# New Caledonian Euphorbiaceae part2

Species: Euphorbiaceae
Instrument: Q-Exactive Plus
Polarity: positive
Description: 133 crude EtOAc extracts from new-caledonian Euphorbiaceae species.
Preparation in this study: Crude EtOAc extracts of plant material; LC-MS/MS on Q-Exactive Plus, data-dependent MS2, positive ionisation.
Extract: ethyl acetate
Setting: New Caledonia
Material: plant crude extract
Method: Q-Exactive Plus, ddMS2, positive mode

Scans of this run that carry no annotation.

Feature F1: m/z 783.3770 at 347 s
  61.9038 | 2
  71.9887 | 2
  104.9839 | 2
  111.8479 | 2
  356.0286 | 2
  431.1156 | 7
  505.2498 | 2
  537.3030 | 100
  538.3067 | 13
  579.3115 | 28
  580.3173 | 3
  723.3558 | 3
  783.3764 | 81

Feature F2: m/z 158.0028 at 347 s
  55.9351 | 6
  57.0706 | 2
  60.9871 | 1
  63.0027 | 2
  72.9377 | 1
  74.9381 | 26
  75.9359 | 1
  76.9335 | 10
  78.9976 | 18
  90.9480 | 1
  92.9485 | 8
  94.9439 | 4
  95.0496 | 1
  97.0080 | 32
  102.0917 | 8
  106.9922 | 89
  107.9507 | 1
  114.9719 | 1
  115.9643 | 66
  116.9607 | 3
  116.9719 | 3
  117.9597 | 32
  120.0238 | 1
  125.0026 | 100
  128.9508 | 7
  130.0077 | 2
  131.0854 | 1
  133.9746 | 11
  135.9456 | 3
  135.9700 | 6
  142.0781 | 2
  146.9615 | 3
  148.0184 | 2
  153.9557 | 1
  158.0031 | 2

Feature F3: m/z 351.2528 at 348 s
  55.0549 | 13
  63.9572 | 17
  63.9610 | 21
  67.0548 | 39
  69.0704 | 22
  79.0548 | 38
  81.0704 | 52
  91.0546 | 27
  93.0703 | 84
  95.0859 | 47
  105.0702 | 57
  107.0858 | 58
  109.1016 | 24
  119.0858 | 62
  121.1014 | 70
  131.0853 | 31
  133.1013 | 80
  135.1168 | 63
  143.0854 | 16
  145.1012 | 35
  147.1168 | 82
  149.1324 | 40
  157.1014 | 13
  159.1167 | 33
  161.1325 | 49
  171.1168 | 23
  173.0109 | 16
  173.1322 | 18
  174.9899 | 22
  175.1483 | 19
  185.1322 | 19
  189.0060 | 27
  199.0266 | 18
  199.1476 | 17
  241.1953 | 22
  259.2054 | 100

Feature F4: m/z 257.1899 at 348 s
  57.0706 | 6
  64.0040 | 12
  67.0548 | 5
  69.0705 | 6
  81.0702 | 4
  83.0859 | 4
  93.0702 | 10
  95.0859 | 11
  105.0703 | 9
  107.0858 | 13
  109.0650 | 4
  109.1014 | 12
  115.9642 | 4
  119.0857 | 18
  121.1013 | 100
  122.1045 | 4
  131.0856 | 10
  133.1014 | 8
  135.0805 | 21
  143.0855 | 13
  145.1011 | 16
  157.1011 | 17
  159.1166 | 11
  169.1011 | 8
  171.1167 | 8
  173.1325 | 18
  183.1169 | 8
  187.1119 | 4
  187.1478 | 4
  197.1325 | 9
  199.1480 | 37
  201.1270 | 7
  213.1636 | 12
  215.1797 | 8
  239.1793 | 12
  257.1897 | 46

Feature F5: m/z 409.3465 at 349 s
  67.0547 | 10
  69.0703 | 13
  79.0546 | 9
  81.0702 | 36
  83.0858 | 12
  93.0701 | 25
  95.0859 | 67
  105.0702 | 22
  107.0857 | 62
  109.1014 | 44
  119.0859 | 23
  121.1012 | 57
  123.1166 | 14
  133.1012 | 28
  135.1168 | 34
  145.1010 | 11
  147.1165 | 26
  149.1324 | 64
  159.1165 | 15
  161.1319 | 19
  163.1120 | 14
  163.1481 | 40
  173.1322 | 8
  175.1481 | 37
  177.1281 | 8
  177.1637 | 88
  187.1478 | 28
  189.1635 | 30
  191.1791 | 13
  201.1637 | 15
  203.1793 | 100
  204.1820 | 5
  205.1586 | 58
  215.1797 | 7
  219.1741 | 8
  391.3347 | 8

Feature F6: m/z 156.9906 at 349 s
  74.9381 | 32
  78.9975 | 4
  92.9485 | 11
  97.0079 | 8
  102.0917 | 1
  106.9922 | 21
  110.0714 | 1
  115.9643 | 100
  116.9727 | 3
  125.0026 | 25
  133.9747 | 17
  142.0776 | 2
  156.9903 | 1

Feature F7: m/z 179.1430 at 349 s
  55.0185 | 7
  55.0549 | 24
  67.0548 | 89
  69.0704 | 18
  79.0547 | 61
  81.0340 | 19
  81.0703 | 100
  83.0496 | 36
  83.0860 | 23
  85.0651 | 4
  91.0546 | 45
  93.0702 | 49
  95.0494 | 10
  95.0859 | 92
  96.9380 | 5
  97.0651 | 42
  97.1014 | 6
  99.0808 | 5
  102.9485 | 4
  105.0701 | 30
  107.0858 | 15
  109.0651 | 9
  109.1013 | 16
  111.0806 | 12
  113.0963 | 12
  119.0856 | 47
  121.1013 | 11
  123.0806 | 5
  133.1012 | 32
  134.9561 | 5
  135.1167 | 12
  155.9746 | 14
  157.0105 | 5
  161.1324 | 26
  174.9850 | 4
  179.1429 | 80

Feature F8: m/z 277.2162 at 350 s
  55.0550 | 15
  67.0549 | 29
  69.0705 | 17
  71.0862 | 37
  79.0548 | 50
  81.0705 | 54
  83.0496 | 5
  83.0861 | 15
  91.0547 | 16
  93.0704 | 100
  95.0495 | 5
  95.0860 | 41
  97.0650 | 7
  97.1016 | 9
  99.0809 | 18
  105.0703 | 16
  107.0494 | 5
  107.0859 | 72
  109.1015 | 15
  119.0858 | 16
  121.1014 | 66
  131.0858 | 6
  133.1015 | 13
  135.1170 | 85
  136.1202 | 5
  145.1011 | 5
  147.1169 | 11
  149.1326 | 23
  151.1118 | 15
  159.1172 | 6
  161.1328 | 11
  163.1120 | 5
  163.1483 | 5
  179.1430 | 16
  185.1324 | 5
  277.2162 | 28

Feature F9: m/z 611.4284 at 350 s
  97.9281 | 2
  107.0862 | 2
  114.9359 | 2
  139.0070 | 2
  317.2088 | 91
  318.2107 | 4
  335.1675 | 4
  335.2068 | 100
  336.2088 | 10
  342.7089 | 2
  353.2182 | 21
  354.2198 | 3

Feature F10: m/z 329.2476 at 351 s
  57.0705 | 18
  69.0704 | 24
  79.0546 | 15
  81.0704 | 69
  91.0548 | 31
  93.0704 | 31
  95.0860 | 100
  105.0701 | 45
  107.0858 | 36
  109.1017 | 35
  117.0702 | 18
  119.0857 | 27
  121.1016 | 29
  123.1170 | 43
  131.0855 | 51
  133.1015 | 45
  135.1171 | 44
  137.1326 | 79
  143.0858 | 22
  145.1013 | 46
  147.1167 | 23
  149.1330 | 15
  157.1010 | 42
  159.1167 | 38
  161.1325 | 20
  171.1165 | 27
  173.1326 | 26
  175.1478 | 15
  185.1326 | 37
  187.1481 | 22
  199.1483 | 24
  213.1638 | 24
  227.1789 | 22
  241.1950 | 97
  242.1982 | 17
  269.2256 | 34

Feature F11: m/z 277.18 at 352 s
  55.0549 | 14
  57.0705 | 8
  67.0548 | 28
  69.0704 | 20
  71.0861 | 16
  79.0547 | 46
  81.0703 | 46
  83.0859 | 13
  91.0545 | 13
  93.0702 | 100
  95.0859 | 32
  97.1015 | 6
  99.0807 | 8
  105.0702 | 18
  107.0858 | 59
  109.1014 | 12
  117.0698 | 4
  119.0857 | 17
  121.1013 | 42
  131.0854 | 5
  133.1013 | 12
  135.1168 | 45
  145.1009 | 4
  147.1167 | 15
  149.1324 | 24
  151.1117 | 7
  161.1323 | 11
  163.1480 | 8
  171.1164 | 5
  175.1480 | 5
  179.1067 | 4
  179.1427 | 8
  185.1318 | 5
  221.1537 | 4
  235.1691 | 47
  277.1799 | 9

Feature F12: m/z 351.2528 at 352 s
  55.0549 | 14
  64.0150 | 20
  67.0549 | 43
  69.0704 | 17
  79.0548 | 46
  81.0704 | 47
  83.0859 | 16
  91.0546 | 37
  93.0703 | 78
  95.0860 | 55
  105.0702 | 57
  107.0858 | 67
  109.1016 | 23
  119.0857 | 76
  121.1013 | 65
  131.0854 | 29
  133.1012 | 91
  135.1169 | 64
  143.0853 | 14
  145.1011 | 40
  147.1168 | 85
  149.1326 | 40
  157.0158 | 25
  157.1010 | 16
  159.1168 | 41
  161.1325 | 57
  171.1169 | 29
  173.1324 | 26
  174.9905 | 14
  175.1481 | 24
  185.0110 | 13
  185.1321 | 26
  189.0053 | 29
  199.1479 | 14
  241.1947 | 26
  259.2056 | 100
